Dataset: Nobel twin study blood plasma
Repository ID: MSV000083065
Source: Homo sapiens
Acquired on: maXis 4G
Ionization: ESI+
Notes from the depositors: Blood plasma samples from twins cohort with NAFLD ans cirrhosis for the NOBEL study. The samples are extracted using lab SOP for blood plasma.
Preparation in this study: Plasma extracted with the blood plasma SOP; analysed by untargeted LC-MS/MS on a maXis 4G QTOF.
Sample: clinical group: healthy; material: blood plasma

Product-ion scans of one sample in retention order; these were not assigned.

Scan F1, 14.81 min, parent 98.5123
76.0182 [4] | 77.9994 [23] | 78.9999 [3] | 82.9979 [7] | 83.9991 [3] | 86.0066 [3] | 87.0046 [100] | 88.0052 [24] | 90.9479 [5] | 95.0118 [5] | 96.0096 [88] | 96.0335 [3] | 97.0097 [43]

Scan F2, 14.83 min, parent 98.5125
77.9994 [15] | 78.9990 [2] | 79.0188 [3] | 82.9963 [4] | 87.0044 [100] | 88.0041 [13] | 88.0248 [5] | 90.9474 [2] | 96.0096 [78] | 97.0100 [25]

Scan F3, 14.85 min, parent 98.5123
77.9994 [21] | 81.9379 [3] | 82.9984 [4] | 86.0072 [6] | 87.0045 [100] | 88.0049 [11] | 90.9489 [3] | 94.0282 [2] | 96.0093 [69] | 97.0099 [13]

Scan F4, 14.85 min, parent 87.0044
77.9971 [12] | 79.9401 [10] | 84.9593 [13] | 87.0045 [100]

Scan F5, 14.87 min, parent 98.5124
77.9989 [18] | 82.9970 [3] | 87.0044 [100] | 88.0042 [7] | 95.0127 [4] | 96.0097 [69] | 97.0090 [10]

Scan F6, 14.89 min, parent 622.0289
141.9561 [2] | 245.9341 [3] | 246.9209 [3] | 247.9309 [3] | 269.9377 [3] | 287.9472 [3] | 331.9542 [6] | 351.9547 [2] | 393.9685 [4] | 455.9773 [3] | 477.9850 [5] | 540.0010 [14] | 541.0132 [3] | 622.0289 [100]

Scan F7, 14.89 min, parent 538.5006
95.0110 [13] | 175.9871 [11] | 201.8638 [9] | 246.8233 [9] | 338.0226 [8] | 389.2250 [8] | 442.4824 [11] | 451.5089 [9] | 498.4904 [41] | 498.7477 [8] | 498.9870 [16] | 507.4955 [100] | 508.0106 [14] | 519.0020 [12]

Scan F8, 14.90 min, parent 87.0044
78.0008 [21] | 79.0137 [22] | 81.9988 [17] | 85.0254 [15] | 87.0042 [100]

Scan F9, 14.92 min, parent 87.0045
77.0024 [29] | 81.0093 [34] | 82.9967 [21] | 84.0118 [41] | 85.0041 [24] | 87.0050 [100]

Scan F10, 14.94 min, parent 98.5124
77.9989 [16] | 82.9969 [4] | 86.0068 [2] | 87.0044 [100] | 88.0049 [3] | 96.0097 [60] | 97.0076 [4]

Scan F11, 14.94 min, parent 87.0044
76.9942 [11] | 77.9983 [9] | 78.9987 [9] | 82.9958 [4] | 87.0046 [100]

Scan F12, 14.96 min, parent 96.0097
77.0016 [4] | 77.9989 [20] | 81.9387 [2] | 82.9974 [8] | 86.0063 [10] | 87.0044 [100] | 96.0099 [38]

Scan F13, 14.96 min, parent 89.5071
77.9990 [17] | 78.9307 [2] | 79.0176 [2] | 80.9972 [2] | 81.9366 [9] | 82.9935 [3] | 83.9973 [3] | 86.0076 [24] | 87.0048 [100] | 88.0037 [10]

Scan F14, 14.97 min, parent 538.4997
318.7916 [35] | 384.7584 [24] | 470.7251 [26] | 471.7907 [25] | 472.7868 [24] | 480.7187 [23] | 489.8034 [51] | 498.4865 [44] | 500.9904 [42] | 507.4999 [42] | 509.9951 [62] | 519.0020 [100] | 519.4983 [30] | 526.9854 [31]

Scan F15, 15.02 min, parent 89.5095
77.0013 [8] | 77.9987 [24] | 78.9296 [2] | 79.0002 [3] | 79.0162 [3] | 79.9407 [2] | 81.9361 [5] | 82.9977 [2] | 83.9956 [5] | 86.0056 [15] | 87.0042 [100] | 88.0047 [6]
